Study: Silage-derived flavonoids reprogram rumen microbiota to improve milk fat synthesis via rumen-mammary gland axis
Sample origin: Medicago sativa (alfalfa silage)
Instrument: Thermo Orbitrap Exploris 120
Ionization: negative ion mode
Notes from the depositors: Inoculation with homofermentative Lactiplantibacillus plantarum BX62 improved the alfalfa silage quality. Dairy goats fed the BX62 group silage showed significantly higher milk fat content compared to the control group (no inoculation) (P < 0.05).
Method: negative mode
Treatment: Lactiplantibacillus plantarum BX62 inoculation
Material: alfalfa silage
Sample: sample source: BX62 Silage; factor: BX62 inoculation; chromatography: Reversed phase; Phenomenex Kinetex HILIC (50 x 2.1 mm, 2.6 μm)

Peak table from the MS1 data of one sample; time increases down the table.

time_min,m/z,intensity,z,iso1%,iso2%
2.79,835.264,2.2e6,1,50,-
2.79,203.092,2.0e6,-,-,-
2.79,339.103,1.9e6,-,-,-
2.79,539.165,1.8e6,1,38,-
2.79,367.102,1.6e6,-,-,-
2.79,247.058,1.6e6,-,-,-
2.79,232.118,1.5e6,-,-,-
2.79,257.102,1.4e6,-,-,-
2.79,72.993,1.1e6,-,-,-
2.79,512.167,9.8e5,-,-,-
2.80,391.174,7.1e6,1,24,-
2.80,339.126,1.9e6,2,58,-
2.80,622.175,1.7e6,-,-,-
2.80,235.060,1.6e6,-,-,-
2.80,407.206,1.1e6,-,-,-
2.81,341.086,5.9e6,1,21,-
2.81,203.128,4.9e6,1,12,-
2.81,553.154,2.8e6,1,32,-
2.81,306.137,2.4e6,-,-,-
2.81,378.157,2.1e6,1,21,-
2.81,259.117,2.0e6,-,-,-
2.81,311.112,1.8e6,-,-,-
2.81,189.112,1.3e6,-,-,-
2.81,279.008,1.0e6,-,-,-
2.81,280.081,4.8e6,1,14,-
2.81,217.107,3.5e6,-,-,-
2.81,227.091,3.1e6,-,-,-
2.81,311.076,2.6e6,1,19,-
2.81,149.060,1.9e6,-,-,-
2.81,801.185,1.7e6,1,45,-
2.81,296.113,1.4e6,-,-,-
2.81,184.097,1.2e6,-,-,-
2.82,413.107,6.8e6,1,18,-
2.83,609.144,2.7e6,1,29,-
2.83,243.159,2.0e6,-,-,-
2.83,193.991,1.2e6,-,-,-
2.83,347.039,6.5e6,1,18,-
2.83,509.092,3.7e6,2,45,-
2.83,317.029,3.0e6,-,-,-
2.83,368.170,2.7e6,1,24,-
2.83,488.118,2.6e6,-,-,-
2.83,585.086,2.4e6,1,30,-
2.83,605.243,1.7e6,1,28,-
2.83,609.180,1.5e6,1,32,-
2.83,425.084,1.4e6,-,-,-
2.83,493.168,1.1e6,-,-,-
2.83,617.222,1.0e6,-,-,-
2.83,477.175,1.0e6,-,-,-
2.83,363.118,1.0e6,-,-,-
2.83,434.195,1.0e6,-,-,-
2.84,115.003,6.3e6,-,-,-
2.84,263.149,4.5e6,1,13,-
2.84,171.065,4.0e6,-,-,-
2.84,233.102,3.4e6,-,-,-
2.84,71.013,2.6e6,-,-,-
2.84,151.039,2.5e6,-,-,-
2.84,181.050,2.0e6,-,-,-
2.84,555.076,1.8e6,1,32,-
2.84,615.180,1.7e6,-,-,-
2.84,574.212,1.4e6,1,53,-
2.84,133.014,1.1e6,-,-,-
2.84,485.168,9.9e5,-,-,-
2.84,497.068,9.9e5,-,-,-
2.85,279.123,4.3e6,1,12,-
2.85,653.205,2.1e6,-,-,-
2.85,137.060,1.9e6,-,-,-
2.85,179.071,1.6e6,-,-,-
2.85,273.087,1.5e6,-,-,-
2.85,391.068,1.3e6,-,-,-
2.85,636.191,1.3e6,-,-,-
2.85,127.076,1.1e6,-,-,-
2.85,163.039,1.1e6,-,-,-
2.85,685.139,2.5e6,1,38,-
2.85,377.134,2.1e6,1,22,-
2.85,697.232,1.8e6,1,34,-
2.85,865.273,1.8e6,1,66,-
2.85,393.129,1.5e6,-,-,-
2.85,657.238,1.3e6,-,-,-
2.85,405.153,1.1e6,-,-,-
2.85,543.160,1.1e6,-,-,-
2.86,305.113,7.7e6,1,17,-
2.86,445.206,5.7e6,1,18,-
2.86,387.107,4.9e6,1,23,-
2.86,281.138,4.6e6,1,13,-
2.86,551.248,4.3e6,1,33,-
2.86,623.231,4.2e6,1,33,-
2.86,340.078,3.9e6,-,-,-
2.86,421.162,3.0e6,-,-,-
2.86,502.134,2.5e6,1,29,-
2.86,359.134,1.3e6,-,-,-
2.86,523.237,1.2e6,-,-,-
2.86,390.149,1.2e6,-,-,-
2.86,203.105,1.1e6,-,-,-
2.86,261.043,1.1e6,-,-,-
2.86,105.019,1.1e6,-,-,-
2.86,512.202,1.1e6,-,-,-
2.86,629.279,1.0e6,-,-,-
2.86,428.076,1.0e6,-,-,-
2.86,409.196,1.0e6,-,-,-
2.86,317.113,1.0e6,-,-,-
2.87,251.055,7.3e6,1,14,-
2.87,588.300,2.9e6,1,27,-
2.87,467.202,2.6e6,-,-,-
2.87,480.186,2.0e6,-,-,-
2.87,791.238,1.9e6,1,47,-
2.87,121.065,1.8e6,-,-,-
2.87,737.190,1.7e6,-,-,-
2.87,289.001,1.6e6,-,-,-
2.87,807.231,1.5e6,1,54,-
2.87,417.153,1.5e6,-,-,-
2.87,309.060,1.1e6,-,-,-
2.87,513.175,1.1e6,-,-,-
2.87,650.280,1.1e6,-,-,-
2.87,461.106,1.1e6,-,-,-
2.87,423.159,1.0e6,-,-,-
2.87,431.190,1.0e6,-,-,-
2.87,448.182,1.0e6,-,-,-
2.87,227.128,7.6e6,1,14,-
2.87,405.222,7.3e6,1,18,-
2.87,297.097,4.7e6,1,14,-
2.87,451.159,4.2e6,1,21,-
2.87,436.081,2.4e6,2,50,-
2.87,277.128,2.1e6,-,-,-
2.87,579.206,1.8e6,-,-,-
2.87,529.182,1.7e6,-,-,-
2.87,433.112,1.5e6,-,-,-
2.87,735.251,1.4e6,-,-,-
2.87,454.171,1.3e6,-,-,-
2.88,209.044,6.8e6,-,-,-
2.88,186.113,2.4e6,-,-,-
2.88,184.076,1.3e6,-,-,-
2.88,449.217,1.3e6,-,-,-
2.88,515.164,1.2e6,-,-,-
2.88,873.169,1.1e6,-,-,-
2.88,245.138,6.6e6,1,13,-
2.88,419.133,4.3e6,1,28,-
2.88,541.205,2.0e6,-,-,-
2.88,214.108,1.5e6,-,-,-
2.88,389.195,1.4e6,-,-,-
2.88,602.230,1.4e6,-,-,-
2.88,421.043,1.3e6,-,-,-
2.88,581.258,1.3e6,-,-,-
2.88,238.084,1.2e6,-,-,-
2.89,421.148,7.9e6,1,24,-
2.89,445.112,5.4e6,1,20,-
2.89,294.097,3.8e6,1,17,-
2.89,361.127,3.2e6,-,-,-
2.89,96.960,2.5e6,-,-,-
2.89,327.122,2.3e6,-,-,-
2.89,215.128,2.2e6,-,-,-
2.89,340.060,2.0e6,-,-,-
2.89,681.128,2.0e6,-,-,-
2.89,274.128,1.8e6,-,-,-
2.89,292.082,1.5e6,-,-,-
2.89,542.211,1.4e6,-,-,-
2.89,143.071,1.3e6,-,-,-
2.89,363.128,1.2e6,-,-,-
2.89,393.116,1.1e6,-,-,-
2.89,478.181,1.1e6,-,-,-
2.90,137.015,7.6e6,-,-,-
2.90,479.081,6.0e6,2,49,-
2.90,317.102,4.6e6,-,-,-
2.90,355.102,4.6e6,1,21,60
2.90,389.142,3.3e6,-,-,-
2.90,639.153,2.4e6,1,31,-
2.90,627.228,2.3e6,1,36,-
2.90,231.042,2.0e6,-,-,-
2.90,799.379,2.0e6,-,-,-
2.90,340.138,1.8e6,-,-,-
2.90,415.160,1.3e6,-,-,-
2.90,333.108,1.2e6,-,-,-
2.90,611.233,1.1e6,-,-,-
2.90,325.091,6.3e6,1,16,-
2.90,350.163,5.5e6,1,21,-
2.90,419.206,5.4e6,1,26,-
2.90,136.052,3.5e6,-,-,-
2.90,247.154,3.1e6,-,-,-
2.90,411.119,2.4e6,-,-,-
2.90,763.278,2.3e6,1,40,-
2.90,327.155,1.9e6,-,-,-
2.90,435.201,1.3e6,-,-,-
2.90,255.113,1.3e6,-,-,-
2.90,587.205,1.0e6,-,-,-
2.91,137.010,2.6e6,-,-,-
2.91,521.164,2.0e6,-,-,-
2.91,413.120,1.8e6,-,-,-
2.91,355.078,1.6e6,-,-,-
2.91,663.284,1.5e6,-,-,-
2.91,592.237,1.4e6,-,-,-
2.91,705.239,1.3e6,-,-,-
2.91,763.206,1.2e6,-,-,-
2.91,704.175,1.1e6,-,-,-
2.91,244.118,3.4e6,-,-,-
2.91,417.117,2.3e6,1,29,-
2.91,341.101,1.9e6,-,-,-
2.91,359.123,1.5e6,-,-,-
2.91,723.227,1.3e6,-,-,-
2.91,540.196,1.1e6,-,-,-
2.92,695.254,7.9e6,1,39,-
2.92,492.197,2.1e6,-,-,-
2.92,555.184,1.7e6,1,51,-
2.92,554.176,1.7e6,-,-,-
2.92,510.186,1.5e6,-,-,-
2.92,505.182,1.3e6,-,-,-
2.93,567.134,5.9e6,1,32,-
2.93,233.138,4.7e6,1,17,-
2.93,669.200,3.5e6,1,30,-
2.93,213.112,2.3e6,-,-,-
2.93,527.129,2.1e6,1,37,-
2.93,191.034,1.4e6,-,-,-
2.93,607.165,1.3e6,-,-,-
2.93,555.279,1.3e6,-,-,-
2.93,302.123,1.0e6,-,-,-
2.93,527.154,8.1e6,1,28,35
2.93,313.107,6.6e6,-,-,-
2.93,425.099,6.3e6,1,21,30
2.93,241.107,2.5e6,-,-,-
2.93,779.252,2.1e6,1,58,-
2.93,707.180,1.8e6,1,40,-
2.93,452.118,1.5e6,-,-,-
2.93,477.269,1.4e6,-,-,-
2.93,665.199,1.1e6,-,-,-
2.93,218.081,1.0e6,-,-,-
2.93,197.117,1.0e6,-,-,-
2.93,691.236,1.0e6,-,-,-
2.93,529.227,9.8e5,-,-,-
2.94,343.117,5.4e6,1,26,-
2.94,307.084,4.3e6,-,-,-
2.94,325.106,2.4e6,-,-,-
2.94,863.259,1.1e6,1,60,-
2.94,325.056,1.0e6,-,-,-
2.94,711.165,7.6e6,2,68,-
2.94,679.212,7.2e6,1,43,-
2.94,377.159,3.4e6,-,-,-
2.94,479.153,2.0e6,-,-,-
2.94,553.206,1.6e6,-,-,-
2.94,433.169,1.5e6,-,-,-
2.94,301.107,1.3e6,-,-,-
2.94,364.142,1.3e6,-,-,-
2.94,208.037,1.1e6,-,-,-
2.94,681.656,1.0e6,-,-,-
2.95,337.091,4.7e6,-,-,-
2.95,465.141,3.6e6,1,29,-
2.95,601.228,3.1e6,1,41,-
2.95,371.217,3.1e6,1,20,-
2.95,1033.708,2.8e6,2,183,-
2.95,626.222,2.6e6,-,-,-
2.95,378.158,2.0e6,-,-,-
2.95,681.235,1.5e6,-,-,-
2.95,739.256,1.5e6,-,-,-
2.95,688.162,1.5e6,2,50,-
2.95,236.949,1.5e6,-,-,-
2.96,615.207,3.4e6,1,42,-
2.96,359.112,2.9e6,-,-,-
2.96,535.218,2.5e6,-,-,-
2.96,696.159,2.2e6,2,62,-
2.96,415.102,2.0e6,-,-,-
2.96,275.149,1.3e6,-,-,-
2.96,230.139,1.0e6,-,-,-
2.96,687.276,7.9e6,1,39,8
2.96,677.180,3.5e6,1,44,-
2.96,137.013,2.7e6,-,-,-
2.96,373.127,2.7e6,-,-,-
2.96,634.286,2.4e6,1,43,-
2.96,403.101,1.3e6,-,-,-
2.96,663.219,1.1e6,-,-,-
2.96,449.095,1.1e6,-,-,-
2.96,137.007,1.0e6,-,-,-
2.97,639.117,4.1e6,1,29,-
2.97,247.117,3.2e6,-,-,-
2.97,461.107,3.2e6,1,29,-
2.97,427.112,3.1e6,1,24,-
2.97,1018.201,2.6e6,2,88,-
2.97,507.197,1.6e6,-,-,-
2.97,541.165,1.4e6,-,-,-
2.97,310.050,1.1e6,-,-,-
2.97,396.104,1.1e6,-,-,-
2.98,537.123,6.4e6,1,28,-
2.98,359.148,4.5e6,1,22,-
2.98,195.029,4.2e6,-,-,-
2.98,264.126,3.5e6,-,-,-
2.98,681.164,3.4e6,1,39,-
2.98,677.243,3.3e6,1,39,-
2.98,493.115,3.2e6,-,-,-
2.98,374.122,3.0e6,-,-,-
2.98,379.065,2.2e6,-,-,-
2.98,554.214,2.0e6,1,55,-
2.98,288.144,1.8e6,-,-,-
2.98,336.017,1.6e6,-,-,-
2.98,435.164,1.5e6,-,-,-
2.98,248.092,1.3e6,-,-,-
2.98,347.123,1.1e6,-,-,-
2.98,454.207,1.0e6,-,-,-
2.98,548.163,1.0e6,-,-,-
2.98,387.107,7.6e6,1,21,-
2.98,340.078,5.0e6,2,37,-
2.98,595.166,3.4e6,-,-,-
2.98,516.222,3.0e6,-,-,-
2.98,1003.697,3.0e6,2,169,-
2.98,264.107,1.8e6,-,-,-
2.98,543.123,1.8e6,-,-,-
2.98,601.153,1.6e6,1,38,-
2.98,172.097,1.3e6,-,-,-
2.98,242.103,1.3e6,-,-,-
2.98,373.091,1.2e6,-,-,-
2.98,503.100,1.2e6,-,-,-
2.98,500.141,1.1e6,-,-,-
2.99,484.253,5.9e6,1,26,-
2.99,540.160,5.3e6,-,-,-
2.99,389.006,4.4e6,1,29,-
2.99,569.203,4.0e6,1,46,-
2.99,231.077,2.6e6,-,-,-
2.99,487.170,2.1e6,1,32,-
2.99,299.160,2.0e6,-,-,-
2.99,512.165,1.8e6,-,-,-
2.99,637.175,1.8e6,-,-,-
2.99,139.076,1.3e6,-,-,-
2.99,205.122,1.3e6,-,-,-
2.99,239.055,1.3e6,-,-,-
2.99,891.316,1.0e6,1,60,-
2.99,201.102,2.8e6,-,-,-
2.99,269.044,2.6e6,-,-,-
2.99,305.077,2.3e6,-,-,-
2.99,283.130,2.3e6,-,-,-
2.99,703.133,2.2e6,-,-,-
2.99,527.284,2.1e6,-,-,-
2.99,288.180,1.8e6,-,-,-
2.99,859.290,1.3e6,1,55,-
2.99,543.160,1.2e6,-,-,-
2.99,179.107,1.1e6,-,-,-
2.99,445.242,1.0e6,-,-,-
2.99,475.170,9.8e5,-,-,-
2.99,209.081,9.8e5,-,-,-
3.00,431.096,5.2e6,1,19,-
3.00,263.114,4.3e6,-,-,-
3.00,548.226,2.9e6,1,29,-
3.00,361.055,2.6e6,-,-,-
3.00,697.196,2.5e6,-,-,-
3.00,178.998,2.1e6,-,-,-
3.00,318.137,2.0e6,-,-,-
3.00,225.039,2.0e6,-,-,-
3.00,277.082,1.9e6,-,-,-
3.00,475.134,1.4e6,-,-,-
3.00,409.113,1.1e6,-,-,-
3.01,261.087,6.8e6,-,-,-
3.01,357.096,5.1e6,1,21,-
3.01,377.180,2.0e6,-,-,-
3.01,988.191,2.0e6,2,98,-
3.01,364.197,1.7e6,-,-,-
3.01,283.117,1.4e6,-,-,-
3.01,346.185,1.4e6,-,-,-
3.01,313.032,1.1e6,-,-,-
3.01,667.305,1.0e6,-,-,-
3.01,379.160,1.0e6,-,-,-
3.01,449.143,9.9e5,-,-,-
3.01,253.071,3.3e6,-,-,-
3.01,793.337,2.8e6,1,48,-
3.01,285.134,2.7e6,-,-,-
3.01,494.155,2.2e6,-,-,-
3.01,443.107,2.0e6,-,-,-
3.01,653.170,1.6e6,-,-,-
3.01,873.169,1.3e6,-,-,-
3.01,465.102,1.3e6,-,-,-
3.01,362.126,1.2e6,-,-,-
3.01,913.211,1.1e6,-,-,-
3.02,819.232,6.8e6,1,45,13
3.02,199.097,4.9e6,-,-,-
3.02,377.216,4.1e6,1,23,-
3.02,436.081,3.6e6,2,49,-
3.02,329.090,3.2e6,-,-,-
3.02,563.269,2.9e6,-,-,-
3.02,303.098,2.3e6,-,-,-
3.02,177.019,1.7e6,-,-,-
3.02,433.149,1.7e6,-,-,-
3.02,221.045,1.5e6,-,-,-
3.02,302.159,1.4e6,-,-,-
3.02,305.159,1.3e6,-,-,-
3.02,689.170,1.3e6,-,-,-
3.02,178.026,1.2e6,-,-,-
3.02,134.037,1.1e6,-,-,-
3.03,221.084,8.2e6,1,10,7
3.03,502.599,4.4e6,-,-,-
3.03,311.057,4.0e6,2,29,-
3.03,985.294,2.9e6,1,49,23
3.03,625.211,1.2e6,-,-,-
3.03,556.192,1.1e6,-,-,-
3.03,303.144,1.0e6,-,-,-
3.03,291.180,9.8e5,-,-,-
3.03,245.138,4.8e6,1,14,-
3.03,492.144,4.7e6,2,55,-
3.03,346.131,4.6e6,1,18,-
3.03,331.044,3.6e6,1,21,-
3.03,271.190,2.4e6,-,-,-
3.03,327.086,2.1e6,-,-,-
3.03,321.118,1.8e6,-,-,-
3.03,783.384,1.7e6,1,53,-
3.03,99.008,1.4e6,-,-,-
3.03,495.115,1.4e6,-,-,-
3.03,339.086,1.3e6,-,-,-
3.03,419.206,1.1e6,-,-,-
